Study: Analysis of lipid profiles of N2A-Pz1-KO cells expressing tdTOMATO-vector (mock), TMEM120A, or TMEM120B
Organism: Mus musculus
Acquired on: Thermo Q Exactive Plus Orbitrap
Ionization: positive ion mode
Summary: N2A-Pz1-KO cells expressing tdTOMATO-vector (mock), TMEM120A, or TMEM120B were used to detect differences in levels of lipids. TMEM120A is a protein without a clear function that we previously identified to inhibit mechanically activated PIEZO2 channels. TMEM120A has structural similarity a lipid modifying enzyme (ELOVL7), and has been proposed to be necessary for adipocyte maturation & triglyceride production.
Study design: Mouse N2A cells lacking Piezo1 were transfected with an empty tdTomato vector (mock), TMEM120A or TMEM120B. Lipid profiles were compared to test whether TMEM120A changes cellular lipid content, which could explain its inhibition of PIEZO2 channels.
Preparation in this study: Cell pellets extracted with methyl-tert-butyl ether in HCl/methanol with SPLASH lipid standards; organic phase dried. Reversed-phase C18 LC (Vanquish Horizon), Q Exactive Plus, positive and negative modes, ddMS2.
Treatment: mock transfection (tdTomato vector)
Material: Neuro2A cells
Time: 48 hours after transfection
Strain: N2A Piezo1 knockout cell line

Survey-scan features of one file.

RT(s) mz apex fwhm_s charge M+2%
553 548.2737 9.6e5 19 1 -
553 369.1242 7.1e5 11 1 -
553 526.2918 1.1e7 18 1 5
553 508.3387 1.8e6 12 1 4
553 342.3723 1.7e6 11 1 -
554 426.3569 1.1e6 13 1 -
554 502.2918 3.8e7 19 1 4
554 478.2921 2.1e7 13 1 4
554 306.2632 9.4e5 13 1 -
555 524.2739 3.0e6 19 1 -
556 358.3671 1.4e6 13 1 4
556 468.3888 9.0e5 12 - -
559 466.2921 1.3e6 14 - -
562 570.3543 1.7e6 13 1 8
562 424.3624 8.5e5 12 - -
564 498.3446 4.0e6 11 - -
565 496.3391 9.0e7 13 1 -
565 583.3230 2.8e6 11 1 6
565 991.6702 9.4e5 5 1 19
566 601.3336 3.4e6 11 1 6
566 1017.6859 1.3e6 6 1 18
567 475.2965 9.8e5 12 - -
567 546.3543 2.6e6 16 1 24
568 614.4825 7.5e5 18 1 -
569 518.3212 1.5e7 14 1 4
569 528.3072 1.0e7 13 1 5
570 526.3126 4.9e6 12 1 -
570 307.2260 3.5e6 11 1 -
570 430.3883 2.4e6 12 1 -
570 570.4564 9.7e5 17 1 -
570 550.2893 7.7e5 9 - -
571 353.1740 1.4e6 11 - -
572 375.1559 1.8e6 10 1 3
572 370.2005 6.8e6 12 1 -
572 454.2921 3.5e6 11 1 4
573 400.3777 1.8e6 13 - -
574 339.2887 1.1e6 11 1 -
574 504.3076 1.8e7 18 1 5
576 551.3801 2.1e6 12 1 6
576 336.3100 7.2e5 11 1 -
576 529.3979 1.1e7 13 1 5
576 528.3915 7.6e5 13 - -
577 522.3547 1.2e8 23 1 5
577 544.3363 2.2e7 21 1 5
577 1043.7016 1.6e6 6 1 23
577 560.3102 7.0e5 16 - -
578 526.4301 8.9e5 17 - -
581 464.2918 7.6e5 12 1 -
582 450.2759 8.0e5 12 - -
582 482.4039 8.8e5 16 1 -
585 487.3512 1.2e6 12 1 6
585 1001.6549 8.2e5 8 1 17
585 480.3080 8.7e7 12 1 4
585 959.6078 1.7e6 8 1 14
585 315.1737 8.4e5 12 - -
588 572.3699 1.0e6 11 1 6
589 438.3782 8.1e5 16 1 -
589 482.3592 3.4e7 10 1 4
589 504.3413 5.0e6 10 1 4
589 346.2582 1.0e6 24 - -
590 510.3546 1.1e6 11 1 -
591 428.3727 8.0e5 10 1 -
592 556.3962 3.6e6 10 1 6
592 578.3781 1.4e6 8 1 -
595 530.3232 5.1e6 12 1 -
595 309.2393 7.4e5 11 - -
596 548.3701 1.9e6 24 1 -
598 440.3129 2.4e6 11 1 3
601 302.2449 1.6e6 11 1 -
601 536.3703 7.3e5 13 1 6
602 508.3755 8.1e6 12 1 5
602 530.3572 1.2e6 10 1 5
604 540.4463 7.9e5 12 1 6
605 582.4122 7.1e5 13 - -
607 506.3237 9.2e6 20 1 5
610 496.4203 7.8e5 12 1 4
611 738.4247 1.9e6 12 1 -
611 724.4090 1.8e6 12 1 10
611 654.3310 5.4e6 11 1 8
611 637.3043 3.3e6 11 1 7
611 659.2862 1.4e6 10 1 9
612 682.3622 1.0e6 11 1 8
617 452.3939 7.3e5 12 1 -
617 524.3706 2.9e7 12 1 5
617 546.3524 5.2e6 13 1 6
625 482.3237 7.3e6 11 1 4
625 504.3061 9.1e5 12 1 -
626 696.4801 1.9e6 11 1 10
626 532.3390 1.5e6 20 1 5
627 550.3861 9.3e6 12 1 6
628 572.3680 2.0e6 12 1 6
631 440.4093 1.2e6 11 1 5
633 348.2741 1.1e6 11 1 -
633 313.2732 1.2e6 12 1 -
634 331.2838 3.1e6 11 1 2
634 348.3103 1.9e6 11 1 -
634 508.3395 1.2e7 22 1 5
635 353.2657 4.2e6 11 1 2
635 304.2606 1.4e6 12 1 2
636 530.3213 1.6e6 21 1 -
